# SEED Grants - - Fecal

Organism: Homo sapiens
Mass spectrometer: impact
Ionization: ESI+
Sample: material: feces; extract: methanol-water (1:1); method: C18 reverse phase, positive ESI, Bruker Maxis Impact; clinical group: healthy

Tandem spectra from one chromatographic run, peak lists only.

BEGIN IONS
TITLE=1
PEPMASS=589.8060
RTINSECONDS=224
87.0433 3
89.0588 13
111.0419 3
133.0837 17
155.0677 3
177.1089 5
199.0923 3
217.1004 5
243.1174 3
261.1259 6
277.0904 3
287.1430 3
305.1510 7
349.1767 7
393.2017 10
437.2271 11
438.2302 2
481.2525 8
525.2775 4
564.2802 7
564.7817 5
565.2789 3
586.2930 81
586.7947 100
587.2955 38
587.7967 13
588.2930 7
589.8032 87
END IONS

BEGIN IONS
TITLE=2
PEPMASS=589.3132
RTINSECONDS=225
87.0431 5
89.0586 18
95.0483 2
111.0424 4
133.0834 21
137.0572 3
155.0676 5
177.1086 7
199.0924 3
217.1004 3
243.1178 3
261.1258 4
277.0900 2
287.1427 3
305.1505 5
331.1682 2
349.1763 5
393.2013 7
437.2268 8
481.2521 6
525.2770 3
564.2804 6
564.7821 3
565.2773 2
586.2924 100
586.7941 58
587.2954 26
587.7961 8
END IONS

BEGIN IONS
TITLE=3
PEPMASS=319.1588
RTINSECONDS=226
106.0637 8
107.0703 2
108.0789 1
120.0785 2
124.0732 6
126.0899 1
132.0779 4
134.0577 19
135.0648 9
136.0727 4
138.0892 3
148.0731 100
149.0777 12
150.0862 2
166.0832 63
167.0864 5
176.0673 17
177.0736 3
178.0825 2
190.0820 1
194.0775 71
195.0807 7
216.0974 1
230.1128 1
231.1443 2
258.1082 3
259.1384 6
273.1541 4
END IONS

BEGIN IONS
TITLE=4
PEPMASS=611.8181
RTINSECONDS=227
87.0431 4
89.0586 16
111.0423 4
133.0835 22
137.0573 2
155.0676 4
177.1087 7
199.0927 3
217.1006 4
243.1177 3
261.1255 7
277.0900 2
287.1432 3
305.1507 7
349.1760 8
393.2016 10
437.2267 12
438.2302 2
481.2519 9
525.2784 5
586.2935 5
586.7939 5
608.3051 91
608.8068 98
609.3075 40
609.8088 13
610.3047 8
611.8151 100
END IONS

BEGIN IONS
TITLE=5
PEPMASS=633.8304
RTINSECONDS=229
87.0431 3
89.0588 13
111.0425 2
133.0835 17
155.0675 3
177.1086 5
199.0919 2
217.1005 4
243.1174 2
261.1254 6
287.1426 2
305.1506 6
349.1759 6
393.2013 8
437.2260 10
481.2514 9
482.2552 2
525.2777 6
569.3023 2
608.3049 5
608.8081 4
609.3027 3
630.3172 92
630.8192 95
631.3201 40
631.8218 14
632.3176 7
633.8275 100
END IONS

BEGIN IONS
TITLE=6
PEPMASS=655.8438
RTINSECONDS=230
87.0433 3
89.0587 11
111.0424 2
133.0834 15
155.0672 2
177.1088 5
217.1004 3
243.1173 2
261.1252 5
287.1425 2
303.1278 3
305.1500 6
349.1762 6
393.2012 7
437.2262 9
438.2306 2
481.2520 9
482.2554 2
525.2772 5
569.3016 2
630.3170 4
630.8190 3
652.3298 89
652.8314 90
653.3326 40
653.8339 13
654.3302 7
655.8402 100
END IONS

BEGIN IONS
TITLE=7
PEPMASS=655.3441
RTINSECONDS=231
87.0431 3
89.0586 11
111.0417 2
133.0834 17
137.0568 2
155.0673 3
177.1084 6
199.0920 2
217.1002 2
243.1169 2
261.1254 3
287.1417 2
303.1280 5
305.1504 4
341.1396 3
349.1754 4
393.2010 6
437.2262 8
481.2514 7
482.2542 2
525.2765 5
569.3024 3
630.3171 3
652.3294 75
652.8311 47
653.3318 23
653.8336 7
655.3381 100
END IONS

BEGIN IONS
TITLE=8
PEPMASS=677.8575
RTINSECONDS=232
87.0430 2
89.0587 10
133.0834 14
155.0674 2
177.1086 5
217.1002 2
243.1169 2
261.1253 4
287.1418 2
305.1502 5
349.1762 6
393.2007 6
437.2262 8
438.2294 2
481.2516 8
482.2554 2
525.2767 6
526.2805 2
569.3013 3
652.3305 2
652.8314 2
653.3260 2
674.3422 70
674.8439 72
675.3448 32
675.8464 11
676.3431 6
677.8524 100
END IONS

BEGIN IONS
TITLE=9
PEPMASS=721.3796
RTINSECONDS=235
87.0434 1
89.0585 8
133.0834 12
137.0575 1
155.0672 1
177.1087 5
217.1003 1
243.1167 1
261.1243 2
287.1419 1
305.1505 3
331.1681 1
349.1763 4
393.2007 4
437.2262 5
472.1972 2
481.2512 5
482.2547 1
525.2757 5
526.2791 1
569.3026 3
613.3276 1
696.3555 1
718.3679 57
718.8691 43
719.3700 20
719.8717 7
721.3763 100
END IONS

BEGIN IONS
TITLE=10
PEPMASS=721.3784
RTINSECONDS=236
87.0434 1
89.0587 7
133.0834 10
155.0674 1
177.1090 4
217.1004 1
243.1172 1
261.1257 2
287.1427 1
305.1507 3
331.1677 1
349.1757 3
393.2004 4
437.2271 5
472.1984 3
481.2512 5
482.2547 1
525.2769 5
526.2801 1
569.3030 3
613.3282 2
696.3567 1
697.3522 1
718.3681 52
718.8696 38
719.3712 18
719.8719 7
721.3770 100
END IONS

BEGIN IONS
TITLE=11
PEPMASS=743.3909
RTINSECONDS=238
87.0431 1
89.0587 6
133.0835 11
155.0671 1
177.1085 4
217.1003 1
243.1178 1
261.1261 2
287.1427 1
305.1510 3
331.1678 1
349.1760 4
393.2011 4
437.2262 4
438.2294 1
481.2516 6
482.2559 1
525.2769 5
526.2803 1
569.3022 4
570.3054 1
613.3279 2
657.3523 1
740.3805 44
740.8820 34
741.3827 18
741.8845 6
743.3895 100
END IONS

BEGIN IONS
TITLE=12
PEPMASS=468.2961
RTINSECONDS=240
83.0595 1
93.0428 1
95.0586 3
109.0991 3
110.0692 36
111.0722 3
112.0845 3
121.0984 1
125.0941 1
139.0478 1
139.1088 1
155.1035 1
156.0736 40
157.0770 3
173.1136 1
180.0979 7
277.2104 1
295.2195 1
303.1634 1
347.1521 1
404.2832 1
422.2921 25
423.2940 8
424.3057 4
425.3131 1
450.2873 1
466.2801 2
468.2966 100
END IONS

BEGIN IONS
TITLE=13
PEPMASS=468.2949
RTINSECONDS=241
95.0580 3
109.0982 3
110.0688 36
111.0717 3
112.0848 2
124.0718 2
125.0924 1
155.1042 2
156.0731 39
157.0752 4
168.0627 2
180.0976 23
181.1017 2
277.2101 2
295.2206 2
303.1635 3
343.1580 4
344.1643 1
347.1520 4
399.1169 2
404.2805 1
420.2738 2
422.2910 23
423.2913 8
424.3049 4
450.2844 2
466.2793 10
468.2956 100
END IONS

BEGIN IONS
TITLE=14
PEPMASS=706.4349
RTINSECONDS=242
343.1579 1
706.4353 100
END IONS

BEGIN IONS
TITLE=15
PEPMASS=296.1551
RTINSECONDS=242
81.0571 5
96.0788 16
110.0575 42
124.0731 100
125.0802 38
126.0856 6
136.0728 27
137.0757 4
164.0667 34
165.0691 4
166.0820 4
180.0979 7
210.1104 4
211.1178 30
212.1236 10
224.1230 5
225.1328 15
226.1396 5
239.1482 7
265.1275 6
269.1228 10
270.1292 11
271.1354 14
282.1302 4
283.1366 16
284.1423 6
285.1526 62
286.1555 8
END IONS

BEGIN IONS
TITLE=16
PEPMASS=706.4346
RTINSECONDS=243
343.1564 1
706.4350 100
END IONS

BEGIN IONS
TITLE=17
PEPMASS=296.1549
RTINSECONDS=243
96.0787 13
106.0635 4
110.0577 36
124.0729 100
125.0800 36
126.0867 7
132.0774 3
136.0723 22
164.0670 35
180.0992 7
197.1015 5
210.1113 3
211.1170 31
212.1250 11
224.1289 4
225.1320 14
226.1383 5
239.1472 7
265.1263 5
269.1213 12
270.1290 8
271.1370 10
279.1392 4
282.1309 5
283.1361 17
284.1440 8
285.1526 54
286.1570 8
END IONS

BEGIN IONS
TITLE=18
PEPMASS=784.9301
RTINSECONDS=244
87.0428 10
89.0581 50
111.0424 6
131.0669 10
133.0829 100
137.0562 7
155.0670 8
175.0932 9
177.1078 44
221.1321 10
243.1162 6
283.1688 7
287.1407 8
305.1492 8
327.1930 7
331.1662 8
349.1747 10
355.2541 12
373.2640 15
375.1912 7
393.1990 10
419.2170 6
437.2254 15
481.2490 15
525.2752 15
569.2997 14
591.3029 11
613.3257 8
END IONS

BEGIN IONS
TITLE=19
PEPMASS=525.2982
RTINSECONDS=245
87.0434 17
89.0576 61
109.0996 16
124.0744 14
131.0848 13
133.0834 78
134.0420 28
137.0565 14
147.1127 16
161.1287 14
177.1091 24
180.0986 28
199.1423 13
211.1418 15
227.1338 12
319.2339 21
337.2441 59
338.2467 13
343.1544 22
399.1151 14
400.2256 100
401.2289 18
402.2278 12
465.2414 12
470.2792 40
471.2775 16
523.3068 17
525.2944 27
END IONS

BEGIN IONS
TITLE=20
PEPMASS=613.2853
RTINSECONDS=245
180.0976 3
202.0790 5
303.1620 3
310.2053 2
313.1440 7
321.1508 9
322.1543 2
325.1439 8
326.1471 2
343.1577 24
344.1606 6
365.1388 100
366.1426 27
367.1493 6
399.1146 5
400.1180 2
401.1265 2
446.2314 3
467.2286 2
489.2109 4
490.2195 21
491.2223 7
506.1848 6
569.2972 3
591.3052 9
592.3085 4
611.3464 2
613.2853 61
END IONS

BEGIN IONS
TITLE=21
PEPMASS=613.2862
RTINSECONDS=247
89.0587 5
133.0831 5
177.1097 3
180.0969 4
202.0804 6
303.1644 3
313.1454 6
321.1503 8
325.1467 10
343.1584 25
344.1630 5
365.1401 100
366.1436 27
367.1494 5
399.1144 6
400.1196 3
481.2520 3
489.2148 4
490.2200 22
491.2244 7
506.1867 6
525.2776 3
569.2993 6
589.3011 3
591.3062 10
592.3101 4
611.3347 3
613.2874 62
END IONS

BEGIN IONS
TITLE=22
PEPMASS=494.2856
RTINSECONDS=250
180.1002 2
184.0703 1
337.2464 1
343.1607 1
368.2036 2
396.3203 51
397.3235 17
398.3274 2
414.3306 100
415.3341 33
416.3357 4
456.3001 1
480.3040 1
481.2397 2
492.2828 1
494.2860 19
END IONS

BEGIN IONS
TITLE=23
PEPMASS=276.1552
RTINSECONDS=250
84.0791 2
86.0960 6
105.0683 3
107.0479 2
110.0592 2
112.0741 7
117.0693 3
119.0844 2
123.0424 100
124.0461 7
124.0759 2
128.1050 2
131.0488 4
131.0845 3
138.0894 67
139.0927 6
140.1053 3
145.0626 2
149.0586 6
152.1057 5
153.1120 10
154.1210 11
159.0818 2
163.0728 2
191.0671 3
221.1025 2
229.0711 2
276.1552 54
END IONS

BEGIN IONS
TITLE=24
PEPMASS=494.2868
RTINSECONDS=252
162.1110 2
180.0993 2
184.0727 1
368.2022 1
372.1985 1
396.3209 52
397.3237 18
398.3293 3
411.2127 1
414.3313 100
415.3342 32
416.3372 5
429.2265 2
447.2375 2
465.2439 1
480.3065 1
481.2390 2
491.2527 1
492.2064 1
492.3268 1
494.2867 19
END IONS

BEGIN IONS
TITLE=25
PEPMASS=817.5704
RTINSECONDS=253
159.1151 2
207.1356 3
213.1608 2
245.1507 2
247.1662 5
259.1664 2
261.1819 2
319.2387 3
325.2490 3
335.2328 2
337.2485 21
338.2520 6
343.2590 4
353.2435 13
354.2467 3
355.2588 100
356.2621 28
357.2653 3
371.2539 11
372.2562 3
373.2693 96
374.2727 28
375.2759 4
389.2639 19
390.2675 5
391.2783 6
407.2744 14
408.2772 4
END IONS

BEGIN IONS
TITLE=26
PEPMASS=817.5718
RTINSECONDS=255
147.1152 1
159.1154 2
161.1310 1
173.1304 1
207.1356 3
211.1460 1
213.1609 2
229.1555 1
235.1663 1
241.1928 1
245.1500 2
247.1663 5
259.1659 2
261.1813 2
313.2124 1
319.2383 3
337.2487 21
338.2518 5
355.2590 100
356.2623 27
357.2647 4
373.2694 99
374.2727 28
375.2761 4
389.2633 1
391.2798 5
392.2830 1
END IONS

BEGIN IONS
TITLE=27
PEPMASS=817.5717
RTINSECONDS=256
89.0596 2
133.0846 5
177.1105 2
247.1667 3
261.1808 3
278.1726 5
288.1212 2
303.1638 2
319.2385 2
337.2492 10
338.2506 2
345.1395 2
353.2439 2
355.2592 68
356.2628 21
357.2666 2
371.2528 2
373.2698 100
374.2729 27
375.2744 3
391.2798 3
409.1707 2
413.1440 2
537.3835 7
538.3869 2
543.2891 4
545.3037 2
591.3146 2
END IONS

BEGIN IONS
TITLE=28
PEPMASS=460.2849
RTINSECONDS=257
84.0443 43
102.0538 19
109.1017 16
119.0854 13
121.0997 15
130.0483 100
131.0844 12
133.0992 17
145.0992 15
147.1146 23
148.0588 79
152.0537 14
161.1297 17
163.1103 13
180.0996 31
183.1142 13
185.1303 13
277.2140 31
278.1714 13
295.2247 24
338.1206 28
355.2613 19
401.0910 13
443.2329 13
457.2423 27
457.2992 30
458.2474 20
458.2992 25
END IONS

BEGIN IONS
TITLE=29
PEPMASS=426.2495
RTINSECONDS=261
133.1008 7
145.1000 11
147.1156 10
157.0999 7
159.1153 12
171.1148 6
197.1307 14
199.1463 9
211.1456 6
213.1618 32
231.1716 7
243.1358 16
307.2396 40
308.2430 9
317.2237 7
325.2501 28
335.2347 23
353.2447 100
354.2485 25
371.2553 35
372.2579 7
389.2658 14
408.2383 12
408.7417 7
409.2039 8
417.2454 13
417.7467 9
426.2523 6
END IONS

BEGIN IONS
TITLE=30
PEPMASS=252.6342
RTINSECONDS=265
77.0389 2
91.0539 2
105.0336 16
105.0686 5
107.0364 2
107.0863 4
109.0520 3
119.0841 4
122.0850 2
131.0861 3
134.0456 55
135.0477 4
140.0270 3
145.0992 3
149.9969 3
152.0567 9
157.1021 4
159.1159 4
163.0736 10
165.0235 15
167.0230 3
176.0743 2
182.0490 100
183.0536 9
184.0433 8
184.0777 2
194.0469 6
233.1638 4
END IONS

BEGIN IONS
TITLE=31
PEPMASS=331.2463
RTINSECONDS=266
81.0699 9
93.0704 12
95.0855 14
105.0337 44
107.0854 13
109.1010 15
119.0850 7
121.1011 14
131.0848 8
133.1002 9
135.1161 17
144.1377 8
149.0588 100
150.0620 14
158.1554 8
184.1316 8
209.1163 10
212.1063 8
227.1179 11
229.1328 26
255.1106 9
268.0729 11
273.1233 20
277.2158 8
285.0748 10
299.0536 26
312.2543 8
329.1025 15
END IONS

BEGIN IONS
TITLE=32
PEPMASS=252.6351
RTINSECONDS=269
77.0403 3
95.0860 3
105.0339 100
105.0696 6
107.0856 3
119.0846 4
120.0795 2
121.1038 2
133.0996 3
134.0457 3
136.0470 3
145.0520 3
145.1024 5
147.1151 4
163.0750 54
165.0258 3
182.0478 6
186.0983 4
195.1060 6
196.1020 3
201.0415 2
204.1093 3
207.0502 2
217.0724 3
223.1189 11
229.0761 3
229.1610 3
232.1225 4
END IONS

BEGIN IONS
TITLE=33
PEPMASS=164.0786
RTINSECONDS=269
77.0397 24
78.0437 2
95.0499 27
96.0548 2
105.0353 100
106.0385 11
END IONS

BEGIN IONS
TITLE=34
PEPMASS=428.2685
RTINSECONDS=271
107.0852 4
121.1004 3
133.1016 5
135.1168 4
145.1015 6
147.1171 6
157.1005 4
159.1179 7
161.1335 6
173.1322 5
175.1488 4
193.1223 3
199.1477 5
207.1382 5
213.1641 9
227.1806 4
241.1948 4
245.1544 4
247.1674 4
261.1858 5
319.2416 5
337.2512 12
338.2548 4
355.2632 100
356.2666 22
373.2740 10
411.2214 10
428.2713 7
END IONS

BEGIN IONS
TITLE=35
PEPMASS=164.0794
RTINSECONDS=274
77.0398 17
95.0494 20
96.0527 2
105.0351 100
106.0400 7
END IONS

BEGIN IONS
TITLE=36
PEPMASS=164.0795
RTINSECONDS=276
77.0402 19
78.0439 3
95.0502 25
96.0536 3
105.0362 100
106.0442 5
END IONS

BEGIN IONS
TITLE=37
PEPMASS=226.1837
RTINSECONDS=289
81.0697 5
93.0724 3
95.0879 6
105.0373 7
109.0539 10
110.0618 24
122.0633 10
123.0719 3
129.0687 4
134.1001 5
142.0781 5
149.0623 7
153.0750 4
154.0795 4
155.0894 5
169.1005 3
180.1792 7
208.1735 100
209.1740 10
224.1849 4
END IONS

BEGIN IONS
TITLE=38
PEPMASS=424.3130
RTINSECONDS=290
145.1038 7
147.1194 6
157.1048 6
159.1193 6
197.1356 7
199.1512 7
209.1335 5
213.1678 10
225.1677 7
227.1470 8
235.1518 5
243.1427 23
245.1584 15
253.1635 8
271.1744 15
285.1897 7
297.1900 7
307.2476 22
308.2515 6
317.2319 10
335.2431 36
336.2468 12
353.2536 100
354.2575 29
369.2504 7
371.2643 29
372.2682 7
389.2757 9
END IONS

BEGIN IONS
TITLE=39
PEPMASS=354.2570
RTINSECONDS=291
143.0880 84
145.1037 100
157.1042 80
159.1202 31
169.1042 51
170.1123 30
171.1204 45
183.1202 59
185.1356 66
196.1276 34
197.1353 49
199.1510 54
209.1363 63
210.1415 29
211.1507 28
225.1678 64
227.1469 52
235.1525 68
243.1429 75
245.1575 71
253.1624 50
271.1744 51
285.1892 35
297.1903 64
307.2474 46
317.2328 31
335.2427 43
354.2563 34
END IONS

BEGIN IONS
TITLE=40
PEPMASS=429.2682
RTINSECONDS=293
147.1204 1
159.1194 1
163.1161 1
191.1086 1
209.1221 1
213.1675 1
243.1413 1
245.1549 1
255.2474 1
271.1753 1
285.2211 1
307.2472 1
335.2408 1
353.2531 6
354.2566 3
355.2590 2
371.2625 1
390.2394 1
390.7417 1
399.2435 1
399.7458 2
408.2484 2
408.7524 1
409.2132 2
417.7543 1
427.2270 6
427.2525 7
429.2681 100
END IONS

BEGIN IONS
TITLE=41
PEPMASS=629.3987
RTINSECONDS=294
271.1490 16
307.2458 12
335.2426 13
353.2535 90
354.2566 26
371.2636 29
389.2746 16
390.2390 25
390.7401 13
399.2448 62
399.7455 35
408.2494 87
408.7515 50
409.2526 18
416.2464 13
417.2552 100
417.7570 60
418.2570 18
425.2516 13
426.2595 45
426.7624 26
427.2245 11
434.2577 17
435.2655 42
435.7677 28
445.2337 29
463.2437 20
629.3994 71
END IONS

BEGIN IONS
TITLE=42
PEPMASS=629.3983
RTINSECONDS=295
147.1185 3
166.0895 4
180.1031 7
229.1367 5
271.1001 4
271.1477 100
272.1522 16
273.1271 32
274.1304 5
281.1329 5
289.1571 5
299.1430 9
303.1759 5
313.1582 5
315.1459 4
342.1516 7
343.1646 4
353.2552 5
371.2624 5
506.1889 5
569.2798 4
585.2769 4
608.3857 4
613.2783 6
626.3944 8
627.2924 8
627.3522 10
627.4031 8
END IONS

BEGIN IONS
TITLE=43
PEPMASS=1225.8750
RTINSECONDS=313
337.2543 1
355.2653 53
356.2686 13
357.2712 2
373.2761 100
374.2794 25
375.2822 3
391.2867 8
392.2897 2
781.5663 3
782.5696 1
799.5765 9
800.5802 4
801.5822 1
817.5872 30
818.5905 16
819.5942 4
END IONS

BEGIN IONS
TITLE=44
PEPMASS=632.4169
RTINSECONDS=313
147.1177 2
159.1176 1
161.1340 2
213.1651 2
227.1788 1
245.1556 4
247.1703 2
259.1725 2
261.1866 2
273.1876 2
319.2437 2
337.2546 3
355.2654 100
356.2689 28
357.2699 4
373.2764 15
374.2802 4
410.2593 2
419.2667 1
429.2312 3
437.2774 1
447.2451 18
448.2481 6
465.2549 45
466.2592 14
467.2604 3
483.2657 9
484.2690 4
END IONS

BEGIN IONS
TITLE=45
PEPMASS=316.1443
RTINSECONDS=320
80.0511 4
81.0722 4
83.0855 4
91.0563 3
95.0875 5
105.0339 36
106.0372 6
107.0855 5
109.1009 5
120.0802 4
121.0870 4
124.0773 12
133.1014 7
138.0919 8
149.0603 100
149.1330 4
150.0634 10
178.0573 4
180.1023 85
181.1049 6
196.0670 6
204.0320 8
222.0437 22
224.0584 6
240.0549 32
242.0717 6
258.0668 19
314.3438 28
END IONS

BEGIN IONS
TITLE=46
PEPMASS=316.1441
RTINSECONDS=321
80.0530 4
83.0874 3
95.0874 5
105.0343 27
109.1023 4
121.0908 4
124.0766 13
133.1023 4
134.0967 4
135.1159 4
138.0937 6
149.0602 55
150.0645 11
161.1337 3
166.0867 6
178.0569 5
180.1027 100
181.1064 12
196.0640 7
204.0336 10
214.0753 5
222.0434 22
224.0572 4
240.0547 34
241.0553 5
242.0704 5
258.0662 14
314.3443 8
END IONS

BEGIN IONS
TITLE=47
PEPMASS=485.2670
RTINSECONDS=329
85.0291 1
102.0914 1
103.0392 3
133.1007 1
135.1171 1
145.1008 2
147.1169 1
159.1156 1
161.1332 2
162.1125 100
163.1156 9
173.1315 1
187.1486 1
194.0813 1
213.1632 1
289.1528 2
301.1546 2
324.1612 5
325.1688 1
342.1741 3
413.3046 15
414.3073 5
426.1949 11
427.1963 3
427.3189 2
431.3154 3
471.3085 3
485.2735 2
END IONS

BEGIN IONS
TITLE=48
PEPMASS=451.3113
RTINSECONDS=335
107.0856 12
119.0851 10
121.1005 10
133.1006 11
135.1174 13
145.1005 14
147.1156 13
159.1163 17
161.1326 12
173.1325 13
199.1477 10
309.2575 21
319.2393 11
337.2510 49
338.2565 12
355.2616 100
356.2653 30
357.2753 20
373.2723 36
374.2763 13
413.2650 58
414.2672 10
429.2318 17
447.2401 39
448.2437 14
448.2755 13
449.2854 44
449.3386 23
END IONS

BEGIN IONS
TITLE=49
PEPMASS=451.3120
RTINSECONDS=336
109.1020 3
145.1004 10
147.1169 4
149.1329 6
161.1318 4
199.1477 4
201.1619 3
213.1630 3
215.1782 3
245.1531 4
309.2566 39
310.2596 12
319.2431 4
337.2511 12
338.2530 3
355.2614 34
356.2644 10
357.2743 3
373.2723 14
374.2771 4
413.2639 100
414.2674 16
431.2754 4
447.2366 4
448.2705 4
448.3401 3
449.2845 10
449.3372 5
END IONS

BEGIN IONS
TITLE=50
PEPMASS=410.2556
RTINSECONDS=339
107.0851 6
133.1006 7
135.1163 5
145.1005 32
147.1161 10
149.1321 16
159.1164 8
161.1320 8
199.1469 14
201.1626 11
213.1634 11
215.1777 18
227.1772 7
245.1521 9
259.1674 5
309.2560 100
310.2594 22
319.2396 9
327.2669 6
337.2504 27
338.2550 6
355.2610 85
356.2638 20
373.2713 22
392.2459 12
392.7479 7
401.2505 13
401.7522 6
END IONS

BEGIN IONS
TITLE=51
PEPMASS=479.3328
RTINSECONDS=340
81.0699 23
93.0696 19
95.0857 37
105.0697 19
107.0855 20
109.1001 32
119.0854 29
121.1009 29
123.1167 19
131.0853 21
133.1006 31
135.0785 19
135.1155 21
145.1001 45
147.1157 26
149.1321 22
151.0751 21
159.1156 36
161.1312 28
165.0917 25
185.1307 21
187.1464 19
257.0995 25
414.2982 19
477.2085 100
477.2791 41
477.3179 38
477.3666 41
END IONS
